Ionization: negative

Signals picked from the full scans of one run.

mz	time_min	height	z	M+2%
115.920	13.06	7.8e1	-	-
263.167	13.07	7.3e1	-	-
263.164	13.25	1.2e2	-	-
168.836	13.32	9.7e1	-	-
134.884	13.73	5.9e1	-	-
174.830	13.77	5.8e1	-	-
168.837	13.83	9.5e1	-	-
405.270	13.84	7.3e1	-	-
405.263	13.89	7.9e1	-	-
174.829	13.94	5.9e1	-	-
405.269	13.99	8.5e1	-	-
168.835	14.05	9.0e1	-	-
134.882	14.16	6.4e1	-	-
134.883	14.26	6.1e1	-	-
172.831	14.30	1.2e2	-	-
174.830	14.30	6.0e1	-	-
134.886	14.38	7.6e1	-	-
174.830	14.41	6.0e1	-	-
170.834	14.42	1.3e2	-	-
405.269	14.43	1.0e2	-	-
168.837	14.56	9.4e1	-	-
655.422	14.60	1.1e2	1	-
901.698	14.64	6.8e1	-	-
170.831	14.65	1.1e2	-	-
901.678	14.69	7.4e1	-	-
485.283	14.71	6.3e1	-	-
887.686	14.73	6.2e1	-	-
887.682	14.91	8.0e1	-	-
887.696	14.98	9.2e1	1	-
902.689	15.01	7.0e1	-	-
134.891	15.03	6.6e1	-	-
172.831	15.19	9.5e1	-	-
395.256	15.20	1.2e2	-	-
405.267	15.38	2.0e2	-	-
901.686	15.41	2.4e2	-	-
263.164	15.41	8.4e1	-	-
479.370	15.42	7.1e1	-	-
116.924	15.42	2.9e2	-	-
117.926	15.43	6.4e1	-	-
683.502	15.46	6.5e1	-	-
627.438	15.47	1.2e2	-	-
492.104	15.48	6.5e1	-	-
628.440	15.54	6.1e1	-	-
883.655	15.55	6.1e1	-	-
170.834	15.56	7.8e1	-	-
492.110	15.58	6.6e1	1	-
405.266	15.58	2.1e2	1	-
381.278	15.64	9.5e1	1	-
263.161	15.66	8.3e1	-	-
883.650	15.70	7.8e1	-	-
903.689	15.73	1.3e2	-	-
195.808	15.76	7.6e1	-	-
406.274	15.78	6.4e1	-	-
889.688	15.79	7.1e1	-	-
883.662	15.80	8.3e1	-	-
494.101	15.80	1.2e2	-	-
492.106	15.81	1.4e2	-	-
494.107	15.81	1.2e2	-	-
915.674	15.82	7.7e1	-	-
134.892	15.83	1.1e2	-	-
263.164	15.83	9.3e1	-	-
451.335	15.83	6.6e1	-	-
451.327	15.84	6.8e1	-	-
904.688	15.84	6.3e1	-	-
409.273	15.86	9.6e1	-	-
883.664	15.89	1.0e2	-	-
465.338	15.91	7.5e1	-	-
915.689	15.91	7.9e1	-	-
406.270	15.91	6.0e1	-	-
134.891	15.93	1.2e2	-	-
467.313	15.95	4.9e2	1	11
453.336	15.97	9.9e1	-	-
916.686	16.00	6.4e1	-	-
655.506	16.02	2.2e2	1	-
409.276	16.05	6.6e1	-	-
904.673	16.06	6.9e1	-	-
1028.548	16.07	6.1e1	-	-
885.664	16.08	7.1e1	-	-
424.379	16.08	7.0e1	-	-
465.335	16.10	7.8e1	-	-
808.374	16.12	1.3e2	-	-
889.693	16.12	8.5e1	-	-
915.680	16.13	1.2e2	-	-
219.843	16.13	7.2e1	-	-
904.692	16.14	6.8e1	-	-
467.311	16.16	1.1e2	-	-
669.515	16.16	6.5e1	-	-
930.686	16.16	5.9e1	-	-
846.613	16.17	6.3e1	-	-
481.331	16.19	1.8e2	1	-
465.336	16.19	8.2e1	-	-
873.670	16.19	8.2e1	-	-
697.501	16.19	5.9e1	-	-
683.502	16.19	1.4e3	1	16
451.334	16.20	7.1e1	-	-
808.370	16.21	1.9e2	1	-
916.690	16.21	1.0e2	-	-
811.380	16.21	7.5e1	-	-
686.515	16.21	5.9e1	-	-
467.320	16.23	9.2e1	-	-
873.661	16.23	9.0e1	-	-
845.607	16.23	8.4e1	-	-
884.661	16.24	9.9e1	-	-
263.163	16.24	9.3e1	-	-
627.436	16.24	7.6e1	-	-
199.804	16.26	1.1e2	-	-
809.365	16.26	8.3e1	-	-
885.674	16.26	7.6e1	-	-
573.430	16.28	1.2e3	-	-
884.651	16.29	9.6e1	-	-
1026.549	16.29	7.1e1	-	-
574.435	16.30	2.8e2	-	-
1026.560	16.30	5.9e1	-	-
453.337	16.31	6.5e1	-	-
899.674	16.31	6.2e1	1	-
164.836	16.32	6.8e1	-	-
572.421	16.33	2.8e3	-	-
197.806	16.33	2.1e2	-	-
495.339	16.34	1.2e2	-	-
112.984	16.34	6.9e1	-	-
221.840	16.34	6.4e1	-	-
575.437	16.35	7.9e1	-	-
713.482	16.36	1.2e2	-	-
160.841	16.37	1.8e2	-	-
889.687	16.37	8.4e1	-	-
195.810	16.42	1.9e2	-	-
874.676	16.42	8.5e1	1	-
423.324	16.43	1.8e2	1	-
714.485	16.43	6.9e1	-	-
495.308	16.45	7.3e2	1	9
712.506	16.45	7.4e1	-	-
263.166	16.46	8.5e1	-	-
711.495	16.48	1.3e2	-	-
613.459	16.49	1.1e2	1	-
899.665	16.50	8.5e1	-	-
904.688	16.51	8.0e1	-	-
697.500	16.51	7.9e1	-	-
162.838	16.51	1.8e2	-	-
917.687	16.51	9.5e1	-	-
523.341	16.52	2.4e2	-	-
509.345	16.52	1.2e2	-	-
481.338	16.53	6.5e1	-	-
524.348	16.55	8.0e1	-	-
451.314	16.57	1.7e3	1	-
884.656	16.59	1.6e2	-	-
1005.706	16.60	6.3e1	-	-
467.345	16.61	2.6e2	1	-
263.164	16.61	8.6e1	-	-
873.666	16.64	1.3e2	-	-
883.656	16.67	2.4e2	-	-
495.315	16.67	1.4e2	-	-
931.683	16.67	1.0e2	-	-
886.668	16.67	9.1e1	-	-
134.864	16.67	6.8e1	-	-
509.356	16.67	5.9e1	-	-
465.335	16.68	1.1e2	-	-
1005.689	16.68	5.8e1	-	-
1049.745	16.68	8.0e1	1	-
919.677	16.68	6.1e1	-	-
699.508	16.70	7.6e1	-	-
904.684	16.71	1.1e2	-	-
655.494	16.71	6.7e1	-	-
911.677	16.73	6.9e1	1	-
509.329	16.74	8.7e1	-	-
886.676	16.74	7.3e1	-	-
423.326	16.74	6.2e1	-	-
816.601	16.75	6.7e1	-	-
789.542	16.76	7.1e1	1	-
671.507	16.78	1.1e2	1	27
465.336	16.79	1.2e2	-	-
1005.718	16.79	6.2e1	1	-
697.505	16.81	2.3e2	-	-
815.601	16.81	9.0e1	-	-
925.667	16.83	8.8e1	-	-
700.503	16.83	7.5e1	-	-
693.524	16.83	5.9e1	-	-
875.672	16.83	5.8e1	1	-
872.657	16.84	8.4e1	-	-
789.553	16.84	7.3e1	-	-
1008.738	16.84	6.7e1	-	-
541.422	16.84	6.3e1	-	-
465.333	16.85	1.8e2	1	-
713.499	16.85	1.1e2	1	-
911.672	16.85	9.3e1	-	-
829.608	16.85	9.2e1	-	-
886.677	16.85	8.8e1	-	-
711.514	16.85	8.5e1	-	-
929.684	16.86	3.0e2	1	44
669.508	16.86	2.2e2	1	-
684.507	16.86	1.7e2	1	-
698.506	16.86	1.5e2	-	-
900.662	16.86	1.1e2	-	-
884.664	16.86	1.1e2	-	-
136.889	16.86	1.1e2	-	-
943.705	16.86	1.1e2	-	-
1050.758	16.86	7.4e1	-	-
845.605	16.86	7.1e1	-	-
939.684	16.86	7.0e1	-	-
927.676	16.86	6.6e1	-	-
523.355	16.86	5.8e1	-	-
452.322	16.87	1.2e2	-	-
685.498	16.87	1.0e2	-	-
945.694	16.87	8.4e1	-	-
132.868	16.87	7.1e1	-	-
134.864	16.87	7.0e1	-	-
830.601	16.87	6.3e1	-	-
1022.719	16.87	6.0e1	-	-
927.687	16.87	5.9e1	-	-
816.603	16.87	5.9e1	-	-
263.164	16.88	9.5e1	-	-
925.656	16.88	6.8e1	-	-
695.533	16.88	5.9e1	-	-
931.683	16.89	1.3e2	-	-
831.602	16.89	1.3e2	1	-
481.342	16.89	1.2e2	-	-
437.336	16.90	1.0e3	1	7
815.584	16.90	6.7e1	-	-
452.334	16.90	9.1e1	-	-
577.444	16.91	1.1e2	-	-
1049.748	16.91	9.0e1	-	-
670.520	16.92	1.0e2	-	-
815.598	16.93	6.8e1	-	-
993.716	16.93	6.0e1	-	-
912.696	16.93	6.0e1	-	-
1021.734	16.95	6.7e1	-	-
1134.806	16.96	6.3e1	-	-
481.325	16.99	8.7e1	-	-
571.383	17.01	5.9e1	-	-
495.341	17.02	4.5e2	1	12
859.593	17.02	1.5e2	1	-
933.687	17.02	6.2e1	-	-
1133.807	17.02	6.2e1	1	-
134.861	17.02	6.1e1	-	-
683.502	17.03	3.2e2	1	33
917.687	17.03	2.4e2	1	-
900.667	17.03	1.3e2	-	-
913.681	17.03	1.1e2	1	-
1021.723	17.03	8.0e1	-	-
927.684	17.03	6.6e1	1	-
887.684	17.04	4.8e2	-	-
925.665	17.04	8.5e1	-	-
923.653	17.04	7.2e1	-	-
795.598	17.04	6.6e1	-	-
941.674	17.04	6.2e1	-	-
921.646	17.04	6.1e1	-	-
932.685	17.04	6.1e1	-	-
465.322	17.05	3.0e3	-	-
466.334	17.05	1.2e3	1	5
918.679	17.05	1.1e2	-	-
874.669	17.05	8.7e1	-	-
1005.717	17.05	7.2e1	-	-
132.865	17.05	6.9e1	-	-
1065.779	17.05	6.6e1	-	-
697.510	17.06	4.9e2	1	-
699.497	17.06	4.9e2	1	15
700.496	17.06	2.2e2	-	-
670.512	17.06	1.1e2	-	-
1007.727	17.06	9.3e1	1	-
1077.759	17.06	1.2e2	-	-
627.452	17.06	6.4e1	-	-
452.405	17.07	1.3e2	-	-
479.311	17.08	8.8e2	1	-
872.644	17.09	6.6e1	-	-
883.652	17.11	1.2e2	-	-
1050.762	17.11	8.3e1	-	-
918.694	17.12	1.1e2	-	-
939.674	17.12	7.7e1	-	-
481.327	17.12	1.0e3	1	9
788.548	17.12	6.1e1	-	-
787.534	17.13	1.0e2	-	-
1049.741	17.14	1.1e2	-	-
685.503	17.14	8.7e1	-	-
1133.810	17.14	6.0e1	1	-
527.442	17.16	4.6e2	1	-
571.384	17.16	8.6e1	-	-
100.931	17.17	2.2e2	-	-
773.590	17.17	7.7e1	-	-
775.583	17.17	6.6e1	-	-
451.348	17.18	1.1e3	-	-
452.357	17.18	4.0e2	-	-
725.545	17.18	8.0e1	1	-
859.628	17.18	8.0e1	-	-
1065.787	17.18	6.5e1	-	-
931.683	17.19	9.3e1	-	-
890.675	17.19	6.2e1	-	-
1078.757	17.21	1.3e2	-	-
200.856	17.21	6.5e1	-	-
669.516	17.22	1.7e3	1	14
773.573	17.22	6.6e1	-	-
911.683	17.23	1.9e2	1	-
831.612	17.23	7.9e1	-	-
701.499	17.23	5.8e1	-	-
479.342	17.25	3.2e2	1	-
830.611	17.25	8.3e1	-	-
846.608	17.26	8.2e1	-	-
818.552	17.26	5.8e1	-	-
199.805	17.27	9.2e1	-	-
921.658	17.27	6.9e1	-	-
1065.779	17.27	6.7e1	1	-
829.607	17.28	1.2e2	-	-
713.504	17.30	8.6e1	-	-
920.682	17.30	5.9e1	-	-
889.683	17.31	1.5e2	-	-
845.606	17.31	1.5e2	-	-
943.697	17.31	1.4e2	-	-
1049.754	17.31	1.3e2	-	-
921.672	17.31	6.4e1	-	-
727.499	17.33	6.8e1	-	-
685.508	17.34	9.4e1	1	-
741.509	17.34	6.6e1	-	-
937.672	17.34	6.5e1	-	-
923.668	17.34	5.9e1	-	-
881.648	17.34	5.9e1	-	-
697.511	17.35	5.9e2	1	32
466.335	17.35	1.0e2	-	-
135.892	17.35	7.6e1	-	-
132.866	17.35	6.8e1	-	-
655.493	17.36	7.1e1	-	-
899.657	17.38	4.1e2	1	-
1077.752	17.38	1.4e2	-	-
781.620	17.38	1.0e2	1	-
890.675	17.38	7.7e1	-	-
932.673	17.38	6.5e1	1	-
115.916	17.39	4.3e2	-	-
134.889	17.39	4.1e2	-	-
943.705	17.39	1.5e2	1	-
931.682	17.39	1.3e2	-	-
904.686	17.39	1.3e2	-	-
845.616	17.39	1.0e2	-	-
671.514	17.39	9.3e1	-	-
452.340	17.39	8.1e1	-	-
1079.760	17.39	7.5e1	-	-
795.595	17.39	7.0e1	1	65
859.624	17.39	6.8e1	-	-
937.657	17.39	6.1e1	-	-
200.858	17.39	6.0e1	-	-
920.665	17.39	5.8e1	-	-
686.508	17.39	5.8e1	-	-
915.682	17.39	1.3e3	1	37
885.670	17.39	6.7e2	1	-
767.623	17.39	8.9e1	1	-
927.670	17.39	6.7e1	-	-
871.654	17.40	4.3e2	1	43
467.318	17.40	2.1e2	1	-
1007.727	17.40	1.1e2	1	-
1051.760	17.40	6.9e1	1	-
495.327	17.41	8.3e1	-	-
945.693	17.43	7.6e1	-	-
197.807	17.44	1.5e2	-	-
195.810	17.44	1.3e2	-	-
200.855	17.44	7.3e1	-	-
465.337	17.45	2.0e2	-	-
831.608	17.45	6.4e1	-	-
890.682	17.45	6.4e1	-	-
711.523	17.48	6.4e1	-	-
713.507	17.49	8.6e1	-	-
904.698	17.51	1.3e2	-	-
1021.725	17.51	6.5e1	-	-
199.803	17.52	8.8e1	-	-
913.671	17.52	7.3e1	-	-
931.670	17.53	1.0e2	-	-
884.661	17.53	6.2e1	-	-
479.329	17.54	7.2e1	-	-
931.682	17.55	9.3e1	-	-
859.617	17.55	8.2e1	-	-
944.695	17.55	7.3e1	-	-
1008.741	17.55	6.5e1	-	-
669.489	17.56	7.9e2	1	16
197.809	17.57	1.2e2	-	-
263.164	17.57	7.8e1	1	-
902.692	17.58	9.7e2	1	-
685.512	17.59	2.9e2	1	22
1006.736	17.59	8.1e1	-	-
136.864	17.60	8.8e1	-	-
911.674	17.60	7.2e1	-	-
927.681	17.60	6.9e1	-	-
132.867	17.61	2.3e2	-	-
123.902	17.61	1.0e2	-	-
223.799	17.61	8.9e1	-	-
125.898	17.61	7.4e1	-	-
787.573	17.61	6.7e1	-	-
923.667	17.61	6.0e1	-	-
901.687	17.61	1.5e3	-	-
529.423	17.61	2.7e2	1	12
134.862	17.61	2.5e2	-	-
221.798	17.61	6.2e1	-	-
933.673	17.61	5.9e1	-	-
405.265	17.62	1.1e2	-	-
859.593	17.63	7.6e1	-	-
669.496	17.64	2.7e2	-	-
465.336	17.64	1.7e2	-	-
711.527	17.64	7.2e1	1	-
931.691	17.67	7.6e1	-	-
795.610	17.67	5.9e1	-	-
943.695	17.67	1.2e2	-	-
1006.742	17.67	9.2e1	-	-
697.478	17.68	1.7e3	1	17
234.814	17.70	7.5e1	-	-
795.594	17.70	6.7e1	-	-
899.672	17.71	1.6e2	-	-
